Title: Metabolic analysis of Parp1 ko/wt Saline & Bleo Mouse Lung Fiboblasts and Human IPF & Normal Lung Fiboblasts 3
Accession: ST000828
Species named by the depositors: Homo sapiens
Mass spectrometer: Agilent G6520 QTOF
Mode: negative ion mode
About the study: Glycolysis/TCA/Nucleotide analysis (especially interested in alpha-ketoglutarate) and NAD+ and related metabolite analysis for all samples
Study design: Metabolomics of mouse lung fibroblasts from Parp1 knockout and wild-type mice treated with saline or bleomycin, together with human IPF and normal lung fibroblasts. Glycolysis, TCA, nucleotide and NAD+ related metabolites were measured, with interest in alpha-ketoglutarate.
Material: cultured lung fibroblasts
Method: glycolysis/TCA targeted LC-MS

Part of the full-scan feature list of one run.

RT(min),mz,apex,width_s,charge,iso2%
5.44,325.172,9.0e2,37,-,-
5.45,136.016,1.1e3,28,-,-
5.45,481.261,8.5e2,8,-,-
5.45,529.254,6.7e2,10,-,-
5.45,300.206,5.9e2,12,-,-
5.47,228.202,7.0e2,18,-,-
5.47,248.040,6.5e2,12,-,-
5.49,152.043,6.6e2,7,-,-
5.50,177.042,6.9e2,11,-,-
5.52,223.020,6.7e2,12,-,-
5.52,300.259,6.1e2,13,-,-
5.52,994.028,6.0e2,30,-,-
5.54,89.024,1.4e3,9,-,-
5.54,251.124,1.2e3,19,-,-
5.54,297.149,9.9e2,33,-,-
5.54,183.005,9.6e2,23,-,-
5.54,693.978,8.2e2,8,-,-
5.54,174.993,7.2e2,17,-,-
5.54,129.089,6.6e2,10,-,-
5.54,341.107,6.2e2,21,-,-
5.54,513.205,6.0e2,10,-,-
5.55,367.106,1.4e3,40,-,-
5.55,481.256,1.1e3,30,-,-
5.55,399.115,7.9e2,17,-,-
5.55,112.986,7.5e2,25,-,-
5.55,116.169,7.5e2,63,-,-
5.57,244.136,1.0e3,25,-,-
5.57,345.145,7.8e2,29,-,-
5.57,123.043,7.4e2,7,-,-
5.59,240.080,1.4e3,78,-,-
5.59,311.169,1.3e3,37,-,-
5.59,476.069,6.3e2,51,-,-
5.59,884.538,6.3e2,29,-,-
5.59,267.230,5.7e2,12,-,-
5.60,296.135,1.8e3,49,-,-
5.60,294.119,9.5e2,20,-,-
5.62,294.176,9.4e2,27,-,-
5.62,693.965,7.5e2,9,-,-
5.62,180.996,6.3e2,13,-,-
5.62,197.059,5.7e2,11,-,-
5.64,421.230,9.2e2,16,-,-
5.64,347.012,7.0e2,15,-,-
5.64,482.287,6.9e2,26,-,-
5.65,433.329,9.6e2,59,-,-
5.65,1034.992,7.0e2,26,-,-
5.68,294.070,1.2e3,35,-,-
5.68,379.083,9.6e2,56,-,-
5.68,399.110,6.9e2,9,-,-
5.70,294.118,9.5e2,8,-,-
5.70,125.022,6.0e2,20,-,-
5.72,340.991,6.1e2,14,-,-
5.72,297.241,5.7e2,16,-,-
5.73,305.247,9.7e2,17,-,-
5.73,179.176,6.8e2,89,-,-
5.75,269.240,1.1e3,28,-,-
5.75,351.216,6.9e2,36,-,-
5.78,242.214,5.8e2,12,-,-
5.80,999.021,1.3e3,4,-,-
5.80,693.969,1.2e3,9,-,-
5.80,1046.004,1.0e3,22,-,-
5.80,715.973,9.7e2,8,-,-
5.80,748.524,9.3e2,20,-,-
5.80,329.151,7.8e2,22,-,-
5.80,221.016,7.6e2,9,-,-
5.80,828.988,7.4e2,48,-,-
5.80,481.963,7.2e2,35,-,-
5.80,968.999,6.4e2,51,-,-
5.80,555.272,6.3e2,16,-,-
5.80,1010.020,6.0e2,44,-,-
5.82,347.009,8.7e2,18,-,-
5.82,796.022,8.6e2,20,-,-
5.82,224.165,8.2e2,45,-,-
5.82,603.957,7.3e2,13,-,-
5.82,150.046,7.1e2,11,-,-
5.82,1005.001,6.3e2,9,-,-
5.83,344.132,1.4e3,15,-,-
5.83,282.252,1.0e3,26,-,-
5.83,244.141,7.9e2,14,-,-
5.85,357.929,9.3e2,41,-,-
5.87,329.147,7.6e2,13,-,-
5.88,978.966,7.5e2,6,-,-
5.88,417.068,6.5e2,25,-,-
5.88,293.072,6.0e2,14,-,-
5.90,223.022,9.3e2,42,-,-
5.90,174.991,8.4e2,27,-,-
5.90,310.164,8.4e2,12,-,-
5.92,279.227,9.3e2,9,-,-
5.93,218.029,7.4e2,6,-,-
5.93,89.026,6.9e2,30,-,-
5.93,154.943,6.5e2,11,-,-
5.93,274.049,6.0e2,18,-,-
5.95,555.266,6.3e2,19,-,-
5.95,130.995,5.9e2,14,-,-
5.97,242.170,8.1e2,6,-,-
5.97,399.114,6.4e2,23,-,-
5.98,271.227,1.1e3,42,-,-
5.98,209.151,6.7e2,20,-,-
5.98,383.141,6.5e2,17,-,-
5.98,709.938,6.3e2,10,-,-
5.98,345.142,6.1e2,10,-,-
